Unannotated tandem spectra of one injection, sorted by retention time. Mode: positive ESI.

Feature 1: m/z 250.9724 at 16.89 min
115.9593 1.00
133.9701 0.43
116.9624 0.14
131.0050 0.07
118.9488 0.07
208.9641 0.06
151.9896 0.06
185.9335 0.06
128.8773 0.06
186.9377 0.06

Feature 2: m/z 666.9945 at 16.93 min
622.0239 1.00
623.0246 0.18
540.0043 0.12
477.9839 0.07
621.7159 0.06
558.0097 0.05
268.9440 0.05
509.6963 0.05
424.7176 0.05
187.0084 0.04

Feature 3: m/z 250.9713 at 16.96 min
115.9598 1.00
133.9709 0.27
134.9696 0.12
114.9629 0.10
168.9215 0.09
203.9403 0.08
184.9644 0.07
208.9369 0.07
97.9897 0.07
143.9577 0.07

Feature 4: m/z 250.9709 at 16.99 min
115.9589 1.00
133.9712 0.24
116.9616 0.17
113.9653 0.15
117.9588 0.15
224.9026 0.14
125.9583 0.12
193.1054 0.10
136.9452 0.10
182.9021 0.10

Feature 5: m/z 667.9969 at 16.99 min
622.0276 1.00
623.0288 0.26
624.0339 0.11
477.9897 0.10
540.0076 0.09
554.9843 0.07
457.9895 0.07
624.7030 0.07
442.2057 0.06
504.3877 0.06

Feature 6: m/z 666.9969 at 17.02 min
622.0247 1.00
623.0320 0.32
477.9817 0.15
168.0030 0.11
539.9983 0.11
602.0110 0.08
622.1519 0.08
202.9792 0.08
415.9720 0.07
292.1311 0.07

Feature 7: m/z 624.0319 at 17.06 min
622.0285 1.00
540.0051 0.12
477.9872 0.05
558.0150 0.04
393.9699 0.03
475.9911 0.03
455.9845 0.02
415.9700 0.02
624.0312 0.02
331.9522 0.02

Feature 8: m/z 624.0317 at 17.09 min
622.0284 1.00
540.0048 0.12
477.9873 0.05
558.0159 0.03
393.9698 0.03
624.0320 0.03
475.9922 0.03
455.9854 0.03
331.9521 0.02
413.9760 0.02

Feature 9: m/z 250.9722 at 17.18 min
115.9603 1.00
133.9681 0.25
113.9645 0.18
116.9634 0.13
151.9843 0.13
117.9624 0.12
134.9756 0.12
229.9990 0.11
210.9487 0.10
222.1005 0.10

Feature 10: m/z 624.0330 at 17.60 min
622.0290 1.00
540.0049 0.12
558.0155 0.05
477.9883 0.05
393.9702 0.04
475.9914 0.03
331.9527 0.03
455.9868 0.03
624.0327 0.02
413.9771 0.02

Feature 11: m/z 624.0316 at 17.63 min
622.0291 1.00
540.0043 0.12
477.9878 0.05
558.0154 0.04
475.9921 0.03
393.9700 0.03
624.0322 0.03
413.9737 0.02
455.9853 0.02
541.0068 0.02

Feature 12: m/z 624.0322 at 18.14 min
622.0282 1.00
540.0052 0.15
477.9868 0.06
558.0165 0.04
393.9690 0.04
475.9923 0.04
624.0333 0.03
455.9874 0.03
413.9761 0.03
415.9709 0.02

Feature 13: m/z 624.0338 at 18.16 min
622.0294 1.00
540.0049 0.12
477.9882 0.07
558.0165 0.05
475.9922 0.04
393.9705 0.04
455.9850 0.03
624.0322 0.03
415.9714 0.03
331.9536 0.02

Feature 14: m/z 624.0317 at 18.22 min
622.0289 1.00
540.0056 0.13
477.9878 0.06
558.0155 0.04
393.9707 0.04
475.9935 0.04
455.9872 0.03
413.9745 0.03
541.0090 0.03
415.9700 0.02

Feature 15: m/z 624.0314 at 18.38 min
622.0287 1.00
540.0051 0.12
477.9874 0.06
558.0164 0.04
393.9698 0.04
475.9918 0.03
624.0331 0.03
455.9860 0.02
415.9709 0.02
541.0059 0.02

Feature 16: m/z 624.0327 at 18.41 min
622.0294 1.00
540.0062 0.12
477.9867 0.05
558.0157 0.05
455.9851 0.04
393.9689 0.04
624.0323 0.03
475.9920 0.03
415.9727 0.02
413.9759 0.02

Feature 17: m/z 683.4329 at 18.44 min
683.4297 1.00
495.2833 0.08
320.8722 0.07
191.0672 0.07
671.7325 0.07
158.9640 0.07
309.1108 0.07
258.2309 0.06
203.0165 0.06
541.8495 0.06

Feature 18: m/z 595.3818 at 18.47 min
595.3815 1.00
301.1396 0.18
255.0941 0.09
399.8111 0.09
529.0169 0.09
179.0014 0.09
145.0189 0.09
351.2550 0.09
184.8919 0.09
230.1200 0.09

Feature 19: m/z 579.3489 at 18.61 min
579.3523 1.00
246.9161 0.13
338.8166 0.12
184.0740 0.11
284.8095 0.11
252.8642 0.11
145.0190 0.10
178.0930 0.10
490.7641 0.10
491.6628 0.10

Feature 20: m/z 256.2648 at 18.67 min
256.2650 1.00
117.9622 0.13
192.8755 0.12
228.8974 0.12
211.0256 0.11
181.0501 0.10
185.0134 0.10
115.9644 0.10
137.9672 0.10
225.0478 0.10

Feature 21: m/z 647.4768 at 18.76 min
647.4783 1.00
219.1746 0.15
227.0244 0.12
164.9100 0.11
449.6501 0.11
410.2731 0.11
202.0288 0.10
585.4970 0.10
170.0030 0.10
500.9945 0.10

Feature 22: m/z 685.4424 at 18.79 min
685.4437 1.00
683.4579 0.13
178.1191 0.11
177.1098 0.10
683.3983 0.09
204.9239 0.09
444.8396 0.09
581.5839 0.09
321.2431 0.09
411.7523 0.09

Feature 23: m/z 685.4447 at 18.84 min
685.4449 1.00
381.3055 0.13
645.4126 0.09
645.9682 0.09
547.9602 0.09
199.8769 0.08
560.2568 0.08
225.0441 0.08
184.8831 0.08
124.0826 0.08

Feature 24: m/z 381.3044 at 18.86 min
135.1181 1.00
338.3511 0.89
177.1678 0.68
321.3188 0.60
214.2558 0.55
303.3141 0.53
167.1448 0.47
268.2702 0.42
111.0862 0.41
219.2176 0.35

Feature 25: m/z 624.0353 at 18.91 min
622.0324 1.00
540.0085 0.15
477.9920 0.06
558.0187 0.05
475.9949 0.04
393.9713 0.04
455.9874 0.03
413.9770 0.03
541.0111 0.03
624.0350 0.02

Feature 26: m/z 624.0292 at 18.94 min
622.0244 1.00
540.0021 0.15
477.9850 0.07
558.0121 0.06
475.9896 0.04
624.0294 0.04
393.9655 0.04
455.9830 0.03
331.9512 0.03
413.9735 0.03

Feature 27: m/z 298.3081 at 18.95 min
298.3064 1.00
265.1616 0.14
214.2176 0.11
187.1651 0.11
253.9063 0.11
115.9646 0.11
230.0279 0.11
198.1252 0.11
107.0478 0.11
185.1420 0.11

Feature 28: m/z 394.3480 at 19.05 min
394.3476 1.00
134.0986 0.14
323.2638 0.06
174.9896 0.03
135.1029 0.03
184.9841 0.03
322.2601 0.03
185.0121 0.03
211.1063 0.02
203.0195 0.02

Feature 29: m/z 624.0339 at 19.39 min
622.0292 1.00
540.0039 0.14
477.9880 0.06
475.9917 0.04
558.0153 0.04
624.0325 0.04
413.9789 0.03
393.9691 0.03
455.9883 0.03
331.9535 0.03

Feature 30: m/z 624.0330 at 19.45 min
622.0290 1.00
540.0057 0.13
477.9887 0.07
558.0145 0.06
475.9922 0.04
393.9702 0.04
331.9534 0.03
455.9844 0.03
541.0056 0.03
624.0311 0.02

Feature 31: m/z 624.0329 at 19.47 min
622.0289 1.00
540.0060 0.14
477.9885 0.06
558.0165 0.05
475.9940 0.05
393.9709 0.04
331.9539 0.03
415.9724 0.03
455.9882 0.03
624.0330 0.02

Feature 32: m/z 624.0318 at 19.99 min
622.0289 1.00
540.0043 0.15
477.9880 0.06
558.0148 0.05
393.9694 0.04
475.9926 0.04
455.9879 0.03
541.0086 0.02
624.0325 0.02
415.9719 0.02

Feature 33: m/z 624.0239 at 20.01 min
622.0190 1.00
539.9963 0.12
477.9809 0.05
475.9846 0.04
558.0060 0.04
393.9635 0.04
455.9791 0.03
413.9683 0.02
331.9486 0.02
624.0223 0.02

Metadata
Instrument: maXis
Method: organic extract, maXis
Run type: blank
Title: Human dataset
Tags: Human, Gastrointestinal tract
Accession: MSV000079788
